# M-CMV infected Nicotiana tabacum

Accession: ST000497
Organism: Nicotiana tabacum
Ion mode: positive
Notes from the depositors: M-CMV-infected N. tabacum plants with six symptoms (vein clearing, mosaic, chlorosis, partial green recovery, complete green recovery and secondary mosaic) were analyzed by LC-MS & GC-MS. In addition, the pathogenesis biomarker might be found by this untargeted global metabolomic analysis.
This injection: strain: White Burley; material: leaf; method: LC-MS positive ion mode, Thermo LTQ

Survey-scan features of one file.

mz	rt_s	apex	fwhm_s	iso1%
598.2	270	2.8e4	1	-
390.5	270	2.1e4	4	-
637.4	270	1.9e4	3	-
638.6	270	1.9e4	3	44
452.2	270	1.8e4	6	-
799.4	270	1.7e4	3	-
361.3	270	1.5e4	2	-
407.5	270	1.3e4	5	-
271.2	270	1.1e4	16	-
604.6	270	1.1e4	2	-
337.4	270	1.1e4	5	-
603.6	270	1.1e4	2	-
291.2	270	3.4e4	2	30
360.2	270	2.1e4	3	-
313.3	270	1.6e4	2	-
301.2	271	5.0e4	25	-
348.3	271	3.9e4	2	26
305.2	271	3.6e4	5	27
363.3	271	2.6e4	2	-
546.5	271	1.5e4	4	-
466.3	271	1.4e4	5	-
314.2	271	1.3e4	3	-
323.3	271	1.2e4	5	-
547.5	271	1.2e4	4	-
626.6	271	1.2e4	3	-
364.4	271	1.1e4	2	-
385.4	271	1.0e4	4	-
325.4	271	3.5e4	2	22
162.1	271	2.1e4	18	-
352.3	271	1.4e4	2	-
480.3	271	1.2e4	3	-
82.4	271	1.1e4	3	-
791.8	271	1.1e4	3	-
524.3	272	4.9e4	2	39
399.4	272	3.2e4	2	-
482.6	272	1.2e4	2	-
545.6	272	2.0e4	3	-
521.7	272	1.4e4	4	-
483.3	272	1.3e4	11	-
540.2	272	1.3e4	4	-
425.3	272	4.9e4	2	27
179.3	272	3.0e4	2	-
212.1	272	3.0e4	3	-
467.3	272	1.7e4	4	-
252.4	272	1.5e4	2	-
402.3	272	1.5e4	3	-
221.2	272	1.3e4	8	-
496.3	272	1.3e4	2	-
440.7	272	1.3e4	2	-
393.5	272	1.2e4	3	-
230.2	273	4.7e4	2	-
419.4	273	2.4e4	3	-
700.4	273	1.4e4	3	-
357.1	273	1.3e4	3	-
579.5	273	1.2e4	3	-
580.8	273	1.2e4	4	-
369.2	273	1.1e4	4	-
465.3	273	1.1e4	3	-
881.2	273	1.1e4	5	63
379.3	273	5.2e4	3	32
420.3	273	4.2e4	2	21
574.4	273	1.8e4	3	43
454.8	274	3.2e4	3	-
823.4	274	2.7e4	3	33
453.4	274	5.2e4	2	26
522.3	274	2.3e4	3	-
455.4	274	1.8e4	2	23
543.4	274	1.2e4	3	-
544.6	274	1.2e4	3	-
377.3	275	4.6e4	2	27
410.3	275	1.5e4	2	-
479.3	275	1.3e4	3	-
498.3	275	1.0e4	3	-
214.2	275	4.1e4	2	-
290.3	275	3.8e4	2	-
312.3	275	2.9e4	2	-
236.1	275	2.8e4	2	-
291.4	275	2.2e4	2	-
358.2	275	2.1e4	2	-
311.3	275	1.9e4	5	-
313.3	275	1.5e4	2	-
376.4	275	1.5e4	2	-
520.0	275	1.4e4	11	-
461.3	275	1.2e4	3	-
274.2	275	1.1e4	7	-
289.2	275	2.6e4	2	-
303.5	275	2.4e4	10	-
517.5	275	1.3e4	5	-
623.5	275	1.0e4	7	44
293.3	276	6.2e4	2	25
278.5	276	4.0e4	3	-
541.4	276	1.5e4	3	-
462.3	276	1.4e4	3	-
253.2	276	1.2e4	3	-
416.3	276	1.1e4	2	-
844.6	276	1.0e4	6	-
255.3	276	1.8e4	6	-
827.5	277	5.4e4	2	25
503.5	277	3.5e4	3	38
343.3	277	1.3e4	3	-
283.4	277	1.2e4	3	-
510.1	277	1.2e4	3	-
803.6	277	1.2e4	6	-
372.2	277	4.5e4	3	-
371.1	277	4.0e4	3	-
295.3	277	3.2e4	9	-
254.2	277	2.5e4	3	-
370.2	277	2.4e4	4	-
941.7	277	2.1e4	2	-
340.2	277	2.0e4	2	-
504.3	277	1.9e4	5	53
342.3	277	1.8e4	3	-
247.2	277	1.6e4	2	-
430.5	277	1.4e4	4	-
511.2	277	1.3e4	4	-
521.2	277	1.3e4	15	-
341.2	277	1.2e4	3	-
438.3	277	5.1e4	3	-
230.2	277	4.5e4	3	-
144.1	277	1.8e4	5	-
424.3	277	1.3e4	4	-
855.4	277	1.0e4	5	-
207.2	278	5.5e4	3	-
216.2	278	3.8e4	2	-
240.1	278	3.1e4	3	-
508.6	278	2.4e4	6	-
462.5	278	2.0e4	1	-
473.4	278	1.9e4	3	-
387.3	278	1.7e4	6	-
465.3	278	1.4e4	3	-
396.3	278	1.4e4	4	-
464.3	278	1.0e4	5	-
391.2	279	5.6e4	3	-
388.1	279	5.3e4	3	-
326.3	279	2.1e4	3	-
525.4	279	1.9e4	3	-
373.2	279	1.8e4	4	-
393.3	279	1.6e4	4	-
327.4	279	1.5e4	4	-
375.2	279	1.3e4	3	-
308.2	279	1.2e4	10	-
580.2	279	1.2e4	2	-
320.2	279	2.3e4	2	-
261.2	280	5.2e4	2	21
507.4	280	5.1e4	2	-
359.5	280	2.1e4	5	-
501.5	280	1.9e4	2	-
325.3	280	1.5e4	5	-
652.1	280	1.4e4	4	-
477.5	280	1.4e4	3	-
636.2	280	1.0e4	3	-
637.2	280	1.0e4	2	-
645.1	280	2.4e4	3	50
442.1	280	1.7e4	5	-
286.3	280	1.6e4	2	-
650.2	280	1.6e4	3	-
312.3	280	1.5e4	3	-
322.3	280	1.2e4	6	-
358.4	280	1.1e4	4	-
648.1	280	1.1e4	4	-
402.2	280	1.1e4	2	-
329.6	281	3.8e4	3	-
426.3	281	3.4e4	2	-
335.2	281	2.4e4	2	-
267.3	281	2.4e4	4	-
300.3	281	2.1e4	9	-
284.3	281	2.0e4	3	-
427.4	281	1.7e4	3	-
285.3	281	1.5e4	4	-
644.3	281	1.4e4	3	-
345.3	281	1.4e4	9	-
670.8	281	1.2e4	1	52
539.3	281	1.1e4	5	-
313.3	281	4.4e4	3	-
809.4	281	1.5e4	2	70
92.2	281	2.5e4	7	-
471.4	282	5.8e4	2	-
195.1	282	3.9e4	31	-
324.3	282	1.5e4	13	-
390.4	282	5.2e4	2	-
235.1	282	4.5e4	2	-
174.1	282	2.4e4	5	-
191.1	282	2.1e4	10	-
162.1	282	1.6e4	22	-
385.4	282	1.5e4	5	-
411.4	282	1.4e4	3	-
905.0	282	1.3e4	2	-
454.3	282	1.1e4	2	-
298.3	282	1.1e4	6	-
323.3	282	1.0e4	5	-
474.2	283	4.9e4	2	28
684.3	283	1.2e4	7	-
299.2	283	1.1e4	6	-
295.6	283	4.4e4	9	-
90.1	283	3.9e4	12	-
171.1	283	3.5e4	6	-
236.1	283	2.4e4	9	-
523.5	283	2.1e4	4	-
854.1	283	1.7e4	2	-
903.1	283	1.7e4	4	-
